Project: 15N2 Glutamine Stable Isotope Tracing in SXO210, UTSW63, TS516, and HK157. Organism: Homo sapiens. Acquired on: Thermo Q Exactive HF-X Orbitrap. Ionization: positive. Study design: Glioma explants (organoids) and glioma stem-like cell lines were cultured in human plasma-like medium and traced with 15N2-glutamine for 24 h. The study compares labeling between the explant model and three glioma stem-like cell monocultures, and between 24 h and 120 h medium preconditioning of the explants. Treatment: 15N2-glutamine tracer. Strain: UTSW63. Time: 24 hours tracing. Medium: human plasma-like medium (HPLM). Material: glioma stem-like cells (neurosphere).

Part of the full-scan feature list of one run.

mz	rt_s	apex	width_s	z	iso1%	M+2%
405.983	491	1.3e5	10	-	-	-
384.002	491	9.7e4	7	-	-	-
342.018	491	7.2e4	12	-	-	-
178.022	492	8.6e4	9	-	-	-
243.037	492	3.9e4	25	-	-	-
375.089	493	1.7e5	8	-	-	-
235.150	493	1.4e5	8	-	-	-
397.071	493	1.3e5	9	-	-	-
227.063	493	1.0e5	15	-	-	-
74.060	493	9.4e4	9	-	-	-
220.066	493	9.0e4	6	-	-	-
413.045	493	8.8e4	9	-	-	-
213.159	493	5.9e4	12	-	-	-
223.080	493	4.5e4	7	-	-	-
113.070	495	2.8e5	8	-	-	-
85.028	495	2.7e5	7	-	-	-
149.057	495	2.0e5	6	-	-	-
226.037	495	1.8e5	7	-	-	-
339.063	495	9.8e4	6	-	-	-
157.080	495	7.7e4	18	-	-	-
269.017	495	7.7e4	17	-	-	-
543.070	495	7.6e4	6	-	-	-
300.858	495	5.8e4	21	-	-	-
77.575	495	5.2e4	15	-	-	-
322.076	495	4.9e4	9	-	-	-
145.097	495	3.9e4	12	-	-	-
80.049	496	3.1e5	8	-	-	-
223.971	496	2.6e5	8	-	-	-
414.987	496	2.6e5	6	-	-	-
171.076	496	2.3e5	5	-	-	-
131.033	496	1.3e5	8	-	-	-
405.022	496	1.1e5	7	-	-	-
393.005	496	8.6e4	7	-	-	-
88.021	496	8.3e4	16	-	-	-
245.112	496	8.1e4	8	-	-	-
300.861	496	7.7e4	12	-	-	-
222.083	496	7.2e4	15	-	-	-
85.041	496	6.1e4	5	-	-	-
114.055	496	4.7e4	25	-	-	-
229.979	497	3.0e5	10	-	-	-
374.094	497	1.3e5	5	-	-	-
209.996	497	1.2e5	7	-	-	-
317.081	497	1.2e5	6	-	-	-
358.120	497	1.1e5	7	-	-	-
82.065	497	6.7e4	6	-	-	-
373.974	497	6.1e4	5	-	-	-
77.632	497	3.8e4	17	-	-	-
385.976	497	3.8e4	8	-	-	-
245.953	498	1.6e5	10	-	-	-
248.035	498	1.1e5	8	-	-	-
336.139	499	3.2e4	5	-	-	-
274.957	500	3.8e4	7	-	-	-
148.113	500	2.9e4	19	-	-	-
162.075	502	9.5e4	7	-	-	-
98.919	502	4.7e4	18	-	-	-
167.048	502	3.0e4	34	-	-	-
533.076	503	8.8e4	7	-	-	-
74.097	503	6.2e4	27	-	-	-
527.068	503	5.2e4	7	-	-	-
74.023	503	5.1e4	8	-	-	-
518.898	503	5.0e4	19	-	-	-
549.050	503	3.9e4	5	-	-	-
162.899	503	3.9e4	20	-	-	-
400.885	503	2.7e4	20	-	-	-
193.982	504	2.9e5	6	-	-	-
88.039	504	2.6e5	7	-	-	-
511.094	504	1.9e5	8	-	-	-
199.990	504	1.3e5	7	-	-	-
330.045	504	1.2e5	8	-	-	-
215.964	504	9.3e4	8	-	-	-
366.107	504	9.0e4	24	-	-	-
431.071	504	6.3e4	8	-	-	-
209.956	504	6.0e4	5	-	-	-
308.063	504	5.0e4	8	-	-	-
231.938	504	4.5e4	7	-	-	-
116.034	504	4.3e4	6	-	-	-
368.001	504	3.6e4	14	-	-	-
157.133	504	3.2e4	29	-	-	-
352.027	504	3.2e4	9	-	-	-
253.084	504	2.7e4	6	-	-	-
273.922	504	2.7e4	6	-	-	-
167.996	504	2.4e4	28	-	-	-
517.901	504	2.4e4	26	-	-	-
161.977	505	4.6e4	22	-	-	-
508.044	505	3.8e4	6	-	-	-
390.876	505	3.0e4	26	-	-	-
319.876	505	2.8e4	22	-	-	-
419.314	505	2.7e4	22	-	-	-
226.971	505	2.6e4	11	-	-	-
349.054	506	5.6e4	12	-	-	-
464.081	506	4.0e4	6	-	-	-
268.131	506	4.0e4	8	-	-	-
231.097	506	3.9e4	11	-	-	-
82.052	506	3.4e4	25	-	-	-
156.980	506	2.8e4	20	-	-	-
310.069	506	2.7e4	8	-	-	-
105.042	506	2.1e4	11	-	-	-
390.981	507	2.1e5	11	1	11	-
276.118	507	1.1e5	7	-	-	-
661.079	507	7.6e4	8	-	-	-
